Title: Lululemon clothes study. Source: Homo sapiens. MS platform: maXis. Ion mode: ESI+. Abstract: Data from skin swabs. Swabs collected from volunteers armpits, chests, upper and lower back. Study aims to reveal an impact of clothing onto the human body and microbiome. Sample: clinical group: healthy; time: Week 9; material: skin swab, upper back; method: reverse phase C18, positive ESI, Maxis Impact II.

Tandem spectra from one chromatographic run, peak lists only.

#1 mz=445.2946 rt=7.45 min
# mass/charge | RA
89.0600 | 43
167.0739 | 24
177.1126 | 54
268.8266 | 46
343.3382 | 46
368.2927 | 30
371.2567 | 37
385.1599 | 52
391.1510 | 35
398.2568 | 28
399.7445 | 46
403.1961 | 39
413.2753 | 44
434.3091 | 100
437.2274 | 41
438.2274 | 43
442.7875 | 52
443.3398 | 91

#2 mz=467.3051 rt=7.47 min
# mass/charge | RA
85.1050 | 6
89.0613 | 12
99.0811 | 6
99.1207 | 7
133.0874 | 24
142.1676 | 6
177.1100 | 9
210.1179 | 6
231.1146 | 6
232.1335 | 7
257.2133 | 6
271.7096 | 6
283.1778 | 12
342.1918 | 9
343.3336 | 6
351.1962 | 8
449.3730 | 8
456.3065 | 11
456.8208 | 11
464.8058 | 11
465.3088 | 6
467.3087 | 100

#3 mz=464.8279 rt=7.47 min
# mass/charge | RA
85.1019 | 50
89.0593 | 81
127.1478 | 89
133.0882 | 81
177.1129 | 91
184.0679 | 43
188.1096 | 43
221.1397 | 77
320.1780 | 44
333.2221 | 46
351.1964 | 84
360.2503 | 50
362.2526 | 46
383.3105 | 100
397.2006 | 50
399.1079 | 46
403.7483 | 47
414.6613 | 61
437.2389 | 66
449.3898 | 44
456.3146 | 70
456.8217 | 86

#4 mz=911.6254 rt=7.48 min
# mass/charge | RA
90.0665 | 5
95.0882 | 4
133.0774 | 5
159.0489 | 3
173.1386 | 3
227.1626 | 5
248.1317 | 5
291.2132 | 4
351.2470 | 3
432.2491 | 4
456.9714 | 3
508.1999 | 4
679.0363 | 4
812.5656 | 4
867.2960 | 4
902.1360 | 4
907.6956 | 3
908.6255 | 4
909.0435 | 3
909.6223 | 3
909.7545 | 5
911.6287 | 100

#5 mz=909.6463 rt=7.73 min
# mass/charge | RA
173.1489 | 3
174.1645 | 3
175.1357 | 4
177.1444 | 3
207.0901 | 4
233.1807 | 3
313.2033 | 4
357.0179 | 3
371.9360 | 3
446.2849 | 3
495.8132 | 5
529.2941 | 3
656.2410 | 3
679.4597 | 5
736.5079 | 4
771.5033 | 3
829.1910 | 3
874.0881 | 3
883.5812 | 3
905.6256 | 3
906.7083 | 5
909.6482 | 100

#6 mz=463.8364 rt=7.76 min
# mass/charge | RA
81.0329 | 43
87.0771 | 38
90.9759 | 40
97.1008 | 35
115.0927 | 36
115.1117 | 100
117.0939 | 38
159.1342 | 42
173.1563 | 75
175.1701 | 42
206.8496 | 32
214.1594 | 39
233.1776 | 55
311.2224 | 68
347.2906 | 34
380.2084 | 38
383.3186 | 39
387.2420 | 34
387.2713 | 44
428.3246 | 38
461.3163 | 36

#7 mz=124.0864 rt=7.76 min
# mass/charge | RA
123.0902 | 22
124.0872 | 100

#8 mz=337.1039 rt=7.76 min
# mass/charge | RA
149.0665 | 16
156.9112 | 4
319.1916 | 19
320.7697 | 9
335.2171 | 16
337.1063 | 100

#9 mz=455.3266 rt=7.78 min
# mass/charge | RA
81.0321 | 16
115.0713 | 14
115.1120 | 49
116.0797 | 14
116.1141 | 16
117.0911 | 69
158.1109 | 14
173.1519 | 100
174.1586 | 31
175.1333 | 68
185.1393 | 14
206.1341 | 14
213.0097 | 14
231.1964 | 51
232.1980 | 18
233.1757 | 36
249.2244 | 14
347.2831 | 13
367.2920 | 13
371.2427 | 21
423.3273 | 15
443.2863 | 16

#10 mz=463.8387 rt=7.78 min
# mass/charge | RA
81.0315 | 35
115.0799 | 36
115.1150 | 76
117.0900 | 40
138.9096 | 33
141.1247 | 43
157.1258 | 30
173.1520 | 100
177.1497 | 32
185.1311 | 38
186.1459 | 30
214.1564 | 30
215.1543 | 35
244.1726 | 41
272.1937 | 31
313.1741 | 31
383.3219 | 35
387.2772 | 37
429.2977 | 38
447.2911 | 33
457.7633 | 32
462.1111 | 31

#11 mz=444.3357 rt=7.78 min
# mass/charge | RA
99.0818 | 28
101.0973 | 19
115.0756 | 26
115.1106 | 50
117.0915 | 100
162.8841 | 23
162.9045 | 16
173.1307 | 18
173.1542 | 26
175.1321 | 50
176.1387 | 22
186.8585 | 17
229.2201 | 14
233.1744 | 19
291.2198 | 22
349.2612 | 20
406.4456 | 19
407.3012 | 16
424.7175 | 15
427.3400 | 17
428.0896 | 23
438.2316 | 11

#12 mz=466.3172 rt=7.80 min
# mass/charge | RA
81.0329 | 11
101.0452 | 8
115.1104 | 24
159.1041 | 12
162.9910 | 8
173.1531 | 17
175.1332 | 8
231.1980 | 9
244.2881 | 8
245.7939 | 9
286.8187 | 8
290.1335 | 8
299.0406 | 9
307.2442 | 8
387.0561 | 10
389.2393 | 8
429.3061 | 9
444.2681 | 12
447.2323 | 13
463.3150 | 13
463.8098 | 8
466.3195 | 100

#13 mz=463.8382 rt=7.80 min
# mass/charge | RA
81.0329 | 50
115.1143 | 93
117.0925 | 100
173.1560 | 100
175.1358 | 40
193.1445 | 90
214.1536 | 42
223.1255 | 45
231.1967 | 38
233.1732 | 60
249.1114 | 37
249.2088 | 43
251.1902 | 78
282.2937 | 53
308.2468 | 45
327.7553 | 43
373.2471 | 50
389.2433 | 53
405.1981 | 42
431.2807 | 42
445.3055 | 43
459.1877 | 42

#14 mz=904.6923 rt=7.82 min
# mass/charge | RA
101.0953 | 14
103.0793 | 14
115.1117 | 50
116.1142 | 14
135.1033 | 14
173.1282 | 14
173.1524 | 43
174.1568 | 12
189.1633 | 14
192.1661 | 10
231.1994 | 13
250.2097 | 14
291.2201 | 12
359.1966 | 18
434.2887 | 15
525.1839 | 16
573.2934 | 13
603.4161 | 14
623.7740 | 13
731.7498 | 14
837.4820 | 12
904.6907 | 100

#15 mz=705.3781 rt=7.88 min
# mass/charge | RA
167.1048 | 13
184.0704 | 10
201.0930 | 9
203.0236 | 14
287.1390 | 11
308.2222 | 10
337.1047 | 9
353.2164 | 10
389.2941 | 8
397.1963 | 12
423.6633 | 9
489.3383 | 9
516.3940 | 9
579.9756 | 12
585.4340 | 14
627.4844 | 13
635.3157 | 9
645.4249 | 9
656.8280 | 10
677.4384 | 13
702.5467 | 9
705.3837 | 100

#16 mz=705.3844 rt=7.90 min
# mass/charge | RA
94.0675 | 19
117.0904 | 13
184.0705 | 15
209.9515 | 18
216.8929 | 14
239.0900 | 14
244.9079 | 12
262.1682 | 21
284.1134 | 12
303.1805 | 12
327.1426 | 15
354.9815 | 19
380.0725 | 12
398.8452 | 11
513.3530 | 12
585.4163 | 12
603.4254 | 17
604.4532 | 14
670.9594 | 18
689.3917 | 15
703.3970 | 16
705.3787 | 100

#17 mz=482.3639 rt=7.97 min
# mass/charge | RA
81.0327 | 27
115.1130 | 82
117.0915 | 100
159.1370 | 14
173.1534 | 82
174.1555 | 19
175.1335 | 53
193.1458 | 14
231.1976 | 49
232.1952 | 13
233.1764 | 68
234.1795 | 14
249.2058 | 15
290.2391 | 11
291.2165 | 12
307.2443 | 13
349.2548 | 20
369.2656 | 14
371.2302 | 11
429.2811 | 12
445.3088 | 13
480.5374 | 15

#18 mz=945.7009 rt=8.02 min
# mass/charge | RA
101.0944 | 34
115.0948 | 18
115.1129 | 34
116.1208 | 22
117.0823 | 20
173.1529 | 100
191.1647 | 15
217.1775 | 17
217.2068 | 15
231.1960 | 38
247.1963 | 15
249.2059 | 19
291.2062 | 17
292.2164 | 18
365.2959 | 16
381.1914 | 15
450.0920 | 18
465.3512 | 18
483.3716 | 18
523.4095 | 15
582.4385 | 15
945.7144 | 41

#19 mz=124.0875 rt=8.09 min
# mass/charge | RA
93.9575 | 17
124.0866 | 100

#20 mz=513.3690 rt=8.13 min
# mass/charge | RA
80.9487 | 14
101.0959 | 26
115.1113 | 86
117.0924 | 76
139.0742 | 13
173.1538 | 100
174.1588 | 28
175.1342 | 55
176.1403 | 14
198.1206 | 13
203.1687 | 14
231.1966 | 24
232.1984 | 16
233.1403 | 14
233.1755 | 32
261.1216 | 13
272.7003 | 13
273.1731 | 16
289.2355 | 16
291.2224 | 23
407.3098 | 25
465.3366 | 13

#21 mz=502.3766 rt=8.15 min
# mass/charge | RA
115.0607 | 19
115.0782 | 21
115.1129 | 100
117.0667 | 21
117.0898 | 74
118.0946 | 18
119.0401 | 19
173.1550 | 48
174.1437 | 22
174.1661 | 21
175.1322 | 39
200.1060 | 17
233.1748 | 34
234.1747 | 35
251.1808 | 19
270.2098 | 18
291.2181 | 34
302.8132 | 18
309.2302 | 23
349.2621 | 29
367.2676 | 19
425.3214 | 23

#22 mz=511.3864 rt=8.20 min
# mass/charge | RA
100.0848 | 8
115.0619 | 7
115.1124 | 40
116.1178 | 9
117.0925 | 31
118.0961 | 10
173.1545 | 100
174.1593 | 10
175.1347 | 26
214.1568 | 10
231.1977 | 25
233.1754 | 45
249.2028 | 8
289.2424 | 7
291.2141 | 16
307.2538 | 8
311.2333 | 9
347.2795 | 8
371.2389 | 15
427.3027 | 8
429.2836 | 8
430.2874 | 8

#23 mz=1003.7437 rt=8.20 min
# mass/charge | RA
101.0954 | 13
115.1131 | 65
117.0876 | 17
159.1370 | 16
173.1531 | 100
174.1590 | 47
175.1371 | 18
188.7966 | 13
231.1991 | 49
247.1887 | 27
249.2029 | 20
274.2021 | 14
291.2169 | 16
307.2430 | 26
347.2772 | 25
348.2826 | 15
349.2527 | 14
394.7045 | 14
399.0647 | 15
521.3987 | 14
1000.6688 | 16
1003.7490 | 20

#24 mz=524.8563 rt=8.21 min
# mass/charge | RA
81.0317 | 63
117.0924 | 99
118.0905 | 36
139.0720 | 35
159.1019 | 38
173.1533 | 100
173.1783 | 33
185.1370 | 55
225.0518 | 37
231.1665 | 35
231.1984 | 58
232.2001 | 33
233.1761 | 38
272.2036 | 54
301.2079 | 38
313.1915 | 42
327.1867 | 32
370.2836 | 40
372.2367 | 37
387.2742 | 42
502.3368 | 33
522.3756 | 42

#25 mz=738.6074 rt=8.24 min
# mass/charge | RA
145.1211 | 100
146.1248 | 19
175.1335 | 21
217.1818 | 47
218.1858 | 38
289.2333 | 31
290.2154 | 21
290.2411 | 22
308.2544 | 24
433.3495 | 31
433.3933 | 19
502.6624 | 27
505.3539 | 21
577.3517 | 27
577.4673 | 21
721.5992 | 35
722.3857 | 26
722.5969 | 49
736.4612 | 27
736.8071 | 25
736.8503 | 20
738.6111 | 29

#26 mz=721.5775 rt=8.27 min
# mass/charge | RA
81.0311 | 10
96.0577 | 14
117.0912 | 13
119.0879 | 12
145.1233 | 100
159.1343 | 13
175.1333 | 12
176.1362 | 12
217.1846 | 11
275.1656 | 13
289.2375 | 13
291.2248 | 11
296.1070 | 15
313.1614 | 13
346.8048 | 10
362.2831 | 13
553.3922 | 12
556.2018 | 15
608.4113 | 11
610.0728 | 11
715.5233 | 11
719.5775 | 10

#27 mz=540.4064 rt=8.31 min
# mass/charge | RA
81.0316 | 18
115.1118 | 90
117.0921 | 76
173.1540 | 100
174.1436 | 10
174.1588 | 19
175.1315 | 39
214.1534 | 14
231.1953 | 20
233.1750 | 31
250.2184 | 10
289.2363 | 11
291.2212 | 15
307.2436 | 14
309.2262 | 9
349.2586 | 12
365.2821 | 9
424.3313 | 10
429.2816 | 8
445.3223 | 12
465.3407 | 9
483.3619 | 10

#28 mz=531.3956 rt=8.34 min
# mass/charge | RA
98.0669 | 15
99.0801 | 19
101.1055 | 19
115.0588 | 18
115.0759 | 38
115.1132 | 56
117.0916 | 100
118.0926 | 17
159.1395 | 19
163.1464 | 16
173.1567 | 47
174.1466 | 28
175.1340 | 64
217.1780 | 20
233.1782 | 58
234.1847 | 21
239.1305 | 15
251.1843 | 17
310.2260 | 15
331.7120 | 17
466.3532 | 19
529.0481 | 20

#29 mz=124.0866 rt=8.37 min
# mass/charge | RA
84.0507 | 17
124.0869 | 100

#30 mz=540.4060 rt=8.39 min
# mass/charge | RA
81.0299 | 16
99.0812 | 18
101.0985 | 25
115.1119 | 87
117.0909 | 79
135.0999 | 15
157.1237 | 12
173.1544 | 100
174.1563 | 21
175.1330 | 37
176.1301 | 12
231.1953 | 29
232.1990 | 14
233.1750 | 37
289.2372 | 19
291.2129 | 28
307.2469 | 14
311.2227 | 12
365.2902 | 17
369.2620 | 12
405.3132 | 12
407.2985 | 12

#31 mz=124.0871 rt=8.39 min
# mass/charge | RA
107.0640 | 16
124.0880 | 100

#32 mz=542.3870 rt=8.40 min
# mass/charge | RA
101.0975 | 33
115.1110 | 97
117.0927 | 54
118.0797 | 27
173.1551 | 100
174.1440 | 31
175.1345 | 68
185.1397 | 25
214.1482 | 24
231.1990 | 47
233.1760 | 37
254.2838 | 24
270.2724 | 24
284.2886 | 25
292.2239 | 25
308.2529 | 26
313.2112 | 25
349.2577 | 29
372.2427 | 48
388.2545 | 24
429.2891 | 29
524.4365 | 28

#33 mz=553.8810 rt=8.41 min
# mass/charge | RA
81.0313 | 11
87.0457 | 8
99.0461 | 10
115.1118 | 31
117.0862 | 10
173.1531 | 22
174.1545 | 8
231.2058 | 10
243.1539 | 9
243.1756 | 10
267.9366 | 10
352.8019 | 9
387.2702 | 10
488.3180 | 10
529.9785 | 10
537.0012 | 13
542.3967 | 9
543.3877 | 9
550.9055 | 9
551.9276 | 10
552.3649 | 8
553.8860 | 100

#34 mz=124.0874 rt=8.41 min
# mass/charge | RA
107.0619 | 15
124.0869 | 100

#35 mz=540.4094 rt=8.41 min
# mass/charge | RA
81.0320 | 22
101.0955 | 16
115.0737 | 19
115.1115 | 41
117.0897 | 47
118.0862 | 16
148.0861 | 14
157.1237 | 17
162.0468 | 16
173.1553 | 100
174.1519 | 22
174.2123 | 22
175.1322 | 64
177.1528 | 18
231.2012 | 19
251.1881 | 16
291.2238 | 15
348.4167 | 21
369.2649 | 16
388.2742 | 23
429.2409 | 22
540.4135 | 20

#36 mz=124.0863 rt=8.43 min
# mass/charge | RA
109.4696 | 13
124.0877 | 100

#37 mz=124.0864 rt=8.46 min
# mass/charge | RA
123.0938 | 25
123.9637 | 11
124.0420 | 20
124.0873 | 100
124.1301 | 5

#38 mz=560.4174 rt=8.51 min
# mass/charge | RA
78.0632 | 16
99.0807 | 13
101.0833 | 14
101.0976 | 13
115.0754 | 31
115.1139 | 100
116.1135 | 21
116.9784 | 14
117.0922 | 52
139.0459 | 12
172.9421 | 12
173.1544 | 78
175.1301 | 85
193.1445 | 15
233.1748 | 35
234.1398 | 12
234.1822 | 15
251.1902 | 14
291.2178 | 37
331.2438 | 13
349.3162 | 14
408.3016 | 13

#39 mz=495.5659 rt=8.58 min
# mass/charge | RA
188.0693 | 57
242.2568 | 51
271.2813 | 57
309.9731 | 60
320.8662 | 40
341.7757 | 32
457.0396 | 26
457.0907 | 43
475.6602 | 36
479.9044 | 36
490.5685 | 23
492.5378 | 21
495.5682 | 100

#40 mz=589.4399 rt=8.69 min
# mass/charge | RA
99.0673 | 12
115.0769 | 14
115.1140 | 100
117.0921 | 95
118.0963 | 32
173.1557 | 97
174.1559 | 17
175.1323 | 82
176.1395 | 24
215.1635 | 17
216.1315 | 13
231.1996 | 16
232.1970 | 12
233.1728 | 36
234.1774 | 18
275.1262 | 13
291.2160 | 52
307.2551 | 13
425.3074 | 18
464.7056 | 12
465.3368 | 20
587.5468 | 32

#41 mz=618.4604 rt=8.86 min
# mass/charge | RA
101.0975 | 19
115.1120 | 100
115.1547 | 11
116.9698 | 14
117.0924 | 87
118.0936 | 15
135.1035 | 12
156.1389 | 12
173.1532 | 70
174.1575 | 37
175.1319 | 86
176.1371 | 24
177.1405 | 11
231.1964 | 22
233.1768 | 79
234.1866 | 11
291.2162 | 12
349.2562 | 23
407.3031 | 12
425.3171 | 23
465.3334 | 13
616.8893 | 12

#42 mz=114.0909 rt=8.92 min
# mass/charge | RA
96.0674 | 14
114.0902 | 100

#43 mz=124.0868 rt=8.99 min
# mass/charge | RA
83.0569 | 4
124.0882 | 100

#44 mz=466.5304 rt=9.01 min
# mass/charge | RA
183.2100 | 16
207.0190 | 21
247.1982 | 17
257.1722 | 13
270.2887 | 14
273.1052 | 11
287.8285 | 17
344.1069 | 16
388.2192 | 26
423.3447 | 8
456.3125 | 23
457.9688 | 20
463.1444 | 8
466.5347 | 100

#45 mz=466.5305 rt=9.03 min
# mass/charge | RA
82.9425 | 15
101.0613 | 14
161.0114 | 12
191.0276 | 24
207.0129 | 14
247.0475 | 13
264.0613 | 11
265.1044 | 11
310.9731 | 11
339.1226 | 9
379.1841 | 9
404.1846 | 13
409.1967 | 14
418.2294 | 14
433.2434 | 11
451.5512 | 5
466.5349 | 100

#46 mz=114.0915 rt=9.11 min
# mass/charge | RA
114.0483 | 16
114.0905 | 100

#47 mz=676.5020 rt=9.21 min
# mass/charge | RA
87.0493 | 12
97.1028 | 11
101.0971 | 11
115.0760 | 17
115.1132 | 41
117.0913 | 100
159.1379 | 15
173.1545 | 39
175.1344 | 78
186.1244 | 14
191.1323 | 14
193.1529 | 13
204.1605 | 14
233.1747 | 32
235.1680 | 12
273.2266 | 12
301.1867 | 11
309.2255 | 14
349.2608 | 15
465.3428 | 16
551.3281 | 12
672.7719 | 15

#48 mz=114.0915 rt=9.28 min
# mass/charge | RA
113.1017 | 18
114.0914 | 100

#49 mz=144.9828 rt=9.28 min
# mass/charge | RA
121.9651 | 100
144.9801 | 63

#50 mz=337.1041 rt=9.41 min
# mass/charge | RA
127.1521 | 20
250.0267 | 17
291.1823 | 4
291.7025 | 4
318.3167 | 12
319.8713 | 7
321.3369 | 18
335.1913 | 18
337.1008 | 100

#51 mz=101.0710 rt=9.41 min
# mass/charge | RA
100.1125 | 19
101.0708 | 100
101.1793 | 6

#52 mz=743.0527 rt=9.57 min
# mass/charge | RA
101.0988 | 23
115.0749 | 15
115.1124 | 68
117.0902 | 67
173.1544 | 100
174.1537 | 21
175.1304 | 17
214.1570 | 25
231.1950 | 44
233.1713 | 22
234.1753 | 18
272.2020 | 16
349.2621 | 19
367.2659 | 16
371.2390 | 19
387.2754 | 17
429.2820 | 17
445.3314 | 16
487.3308 | 17
503.3456 | 16
559.3887 | 15
601.4322 | 20

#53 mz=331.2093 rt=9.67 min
# mass/charge | RA
170.1047 | 15
229.1030 | 24
262.1042 | 18
294.2119 | 12
329.0334 | 8
329.2000 | 25
329.2285 | 27
331.2125 | 100

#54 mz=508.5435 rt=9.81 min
# mass/charge | RA
142.9168 | 9
160.9510 | 9
190.9068 | 16
270.9833 | 17
274.0934 | 11
282.3009 | 22
284.2953 | 18
299.3030 | 15
357.1995 | 12
373.3748 | 12
394.2142 | 14
419.2285 | 12
469.3883 | 20
471.7902 | 12
487.8164 | 12
489.8065 | 17
506.5320 | 9
508.5480 | 100

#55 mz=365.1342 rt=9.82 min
# mass/charge | RA
101.0711 | 27
123.0404 | 19
139.0527 | 16
185.1174 | 26
195.0558 | 33
196.8623 | 12
198.8680 | 13
206.8923 | 24
223.0717 | 26
240.1285 | 31
269.1007 | 15
363.1775 | 26
363.2534 | 23
365.1355 | 100

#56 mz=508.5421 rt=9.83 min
# mass/charge | RA
109.1008 | 13
142.9068 | 12
142.9368 | 10
192.8897 | 7
216.9250 | 9
218.9093 | 6
221.9013 | 7
255.2811 | 7
256.2716 | 5
257.2640 | 9
265.1299 | 8
285.2925 | 5
338.9644 | 8
339.2541 | 8
399.7998 | 10
439.1446 | 4
440.1551 | 9
489.8005 | 7
505.3478 | 5
508.5395 | 100

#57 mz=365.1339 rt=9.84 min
# mass/charge | RA
80.9468 | 22
80.9665 | 28
140.0620 | 28
157.0757 | 14
163.0569 | 30
174.9064 | 5
177.0171 | 21
193.0862 | 14
196.8540 | 16
198.8653 | 25
300.1295 | 24
305.1773 | 13
319.1913 | 15
327.2648 | 17
349.2749 | 22
363.2631 | 34
365.1360 | 100

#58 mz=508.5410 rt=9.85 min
# mass/charge | RA
74.9006 | 19
95.0764 | 20
131.0074 | 26
142.9413 | 20
142.9574 | 30
198.8597 | 11
256.2686 | 19
257.2609 | 23
277.1243 | 18
284.2911 | 19
296.8026 | 16
312.3262 | 12
335.0928 | 32
339.7973 | 19
358.0571 | 20
365.1423 | 14
375.7864 | 16
382.9740 | 23
426.7882 | 18
461.8068 | 12
506.5350 | 13
508.5430 | 100

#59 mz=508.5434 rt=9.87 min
# mass/charge | RA
96.9126 | 14
142.9400 | 13
216.9197 | 19
223.0961 | 12
225.8739 | 12
247.0477 | 18
257.8848 | 11
271.3209 | 15
284.2884 | 10
294.2152 | 18
300.8103 | 14
302.1727 | 12
306.8258 | 15
339.1523 | 10
339.2807 | 10
340.0955 | 10
342.7707 | 18
446.3194 | 11
494.2855 | 12
503.9131 | 10
507.0024 | 15
508.5432 | 100

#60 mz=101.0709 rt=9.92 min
# mass/charge | RA
100.1124 | 11
101.0710 | 100

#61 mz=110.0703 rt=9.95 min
# mass/charge | RA
109.0740 | 33
110.0182 | 26
110.0412 | 9
110.0711 | 100

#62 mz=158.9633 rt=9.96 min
# mass/charge | RA
90.9778 | 100

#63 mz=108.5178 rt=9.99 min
# mass/charge | RA
79.0021 | 61
84.0013 | 63
86.0044 | 65
87.0024 | 69
88.0013 | 67
88.0218 | 46
89.9530 | 33
97.0114 | 65
97.9011 | 20
98.0151 | 100
99.0116 | 56
100.0127 | 69
100.9570 | 44
104.0357 | 63
106.0194 | 31
